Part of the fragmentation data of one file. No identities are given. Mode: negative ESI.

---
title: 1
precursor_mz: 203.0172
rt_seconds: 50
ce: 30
masses: [69.032,72.991,97.027,115.037,141.016]
heights: [12,11,91,8,100]

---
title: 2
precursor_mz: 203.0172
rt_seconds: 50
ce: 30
masses: [97.027,115.037,141.016]
heights: [100,11,81]

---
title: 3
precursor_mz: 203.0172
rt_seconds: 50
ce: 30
masses: [97.027,115.038,141.017]
heights: [98,12,100]

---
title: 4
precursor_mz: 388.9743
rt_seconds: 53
masses: [139.001,182.991,183.993,282.917,366.993,367.996]
heights: [13,100,6,4,38,4]

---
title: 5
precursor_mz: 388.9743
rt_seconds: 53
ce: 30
masses: [96.859,111.006,139.001,182.991,204.973]
heights: [25,100,16,62,21]

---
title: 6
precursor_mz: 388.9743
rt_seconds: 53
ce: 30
masses: [95.011,96.858,111.006,139.001,182.990,204.973]
heights: [18,16,100,24,54,22]

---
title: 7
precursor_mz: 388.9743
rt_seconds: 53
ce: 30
masses: [111.006,182.991]
heights: [100,58]

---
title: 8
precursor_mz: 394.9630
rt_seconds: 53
masses: [280.968,357.009,358.013,371.025,372.025,375.019,376.023,378.991,379.993,394.963]
heights: [42,34,6,36,5,100,14,29,4,66]

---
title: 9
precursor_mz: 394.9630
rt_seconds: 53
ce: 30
masses: [111.006,173.006]
heights: [91,100]

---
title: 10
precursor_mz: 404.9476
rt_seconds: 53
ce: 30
masses: [67.017,95.011,111.006,139.001,182.991]
heights: [12,58,100,58,67]

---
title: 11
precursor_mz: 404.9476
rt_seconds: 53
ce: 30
masses: [95.011,111.006,139.000,182.990]
heights: [49,100,78,82]

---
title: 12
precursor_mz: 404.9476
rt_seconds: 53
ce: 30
masses: [96.860,111.006,139.001,182.991]
heights: [100,75,41,47]

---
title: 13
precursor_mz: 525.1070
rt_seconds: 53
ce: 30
masses: [96.862,182.991]
heights: [100,78]

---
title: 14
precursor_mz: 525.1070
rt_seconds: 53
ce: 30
masses: [139.000,182.991]
heights: [45,100]

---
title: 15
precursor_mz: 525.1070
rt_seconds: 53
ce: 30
masses: [72.755,96.861]
heights: [69,100]

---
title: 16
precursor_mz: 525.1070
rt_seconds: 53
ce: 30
masses: [72.799,96.861]
heights: [64,100]

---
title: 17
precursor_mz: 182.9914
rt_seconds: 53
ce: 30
masses: [67.017,83.011,95.011,111.006,139.001]
heights: [25,45,100,87,17]

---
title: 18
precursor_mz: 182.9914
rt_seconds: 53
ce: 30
masses: [67.017,83.011,95.011,111.006,139.001]
heights: [29,58,100,96,14]

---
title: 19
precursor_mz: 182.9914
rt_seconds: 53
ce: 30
masses: [67.017,83.011,95.011,111.006,139.001]
heights: [26,52,100,92,15]

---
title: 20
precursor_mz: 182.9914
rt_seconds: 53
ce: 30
masses: [67.017,83.011,95.011,111.006,139.001]
heights: [29,51,100,99,16]

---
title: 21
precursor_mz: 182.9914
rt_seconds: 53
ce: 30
masses: [67.017,83.011,95.011,111.006,139.001]
heights: [28,55,100,92,17]

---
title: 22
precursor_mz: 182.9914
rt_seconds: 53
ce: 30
masses: [67.017,83.011,95.011,111.006,139.001]
heights: [30,51,100,98,17]

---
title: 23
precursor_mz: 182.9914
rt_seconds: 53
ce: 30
masses: [67.017,83.011,95.011,111.006,139.001]
heights: [28,49,100,97,13]

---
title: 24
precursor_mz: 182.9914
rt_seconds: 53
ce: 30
masses: [67.017,83.011,95.011,111.006,139.001]
heights: [29,49,98,100,20]

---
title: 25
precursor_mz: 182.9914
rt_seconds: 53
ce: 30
masses: [67.017,83.011,95.011,111.006,139.001]
heights: [30,53,100,99,14]

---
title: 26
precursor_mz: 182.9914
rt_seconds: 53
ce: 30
masses: [67.017,83.011,95.011,111.006,139.001]
heights: [33,58,93,100,16]

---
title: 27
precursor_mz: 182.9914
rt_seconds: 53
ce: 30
masses: [67.017,83.011,95.011,96.859,111.006,139.001]
heights: [30,55,100,11,98,12]

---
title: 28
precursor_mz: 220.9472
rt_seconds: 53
masses: [139.001,182.991,183.993]
heights: [13,100,6]

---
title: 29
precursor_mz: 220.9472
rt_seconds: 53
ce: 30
masses: [95.011,96.857,111.006,139.001,150.977]
heights: [51,22,100,62,97]

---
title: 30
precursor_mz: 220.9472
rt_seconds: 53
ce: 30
masses: [95.011,96.860,111.006,139.001,150.977,194.967]
heights: [51,23,100,73,67,28]

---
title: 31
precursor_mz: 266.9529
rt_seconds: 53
masses: [139.001,182.991,183.993]
heights: [13,100,6]

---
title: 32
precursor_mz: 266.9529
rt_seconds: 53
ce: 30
masses: [95.011,182.991]
heights: [100,96]

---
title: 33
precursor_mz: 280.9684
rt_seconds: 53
masses: [139.001,182.991,183.993]
heights: [13,100,6]

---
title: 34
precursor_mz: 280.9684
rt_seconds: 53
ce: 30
masses: [95.011,139.001,182.991]
heights: [72,77,100]

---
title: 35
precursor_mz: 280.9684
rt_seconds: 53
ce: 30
masses: [95.011,96.859,111.006,139.000,182.991]
heights: [83,29,52,69,100]

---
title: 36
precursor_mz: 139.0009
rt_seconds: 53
masses: [139.001]
heights: [100]

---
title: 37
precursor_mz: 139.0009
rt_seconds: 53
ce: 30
masses: [67.017,95.011,96.859]
heights: [100,40,54]

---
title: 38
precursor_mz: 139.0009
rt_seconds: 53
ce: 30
masses: [67.017,72.577,95.011,96.858]
heights: [100,31,44,40]

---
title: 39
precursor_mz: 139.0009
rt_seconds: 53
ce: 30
masses: [67.017,73.009,96.863]
heights: [100,47,60]

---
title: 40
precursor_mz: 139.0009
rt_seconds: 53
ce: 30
masses: [67.017,96.859]
heights: [100,59]
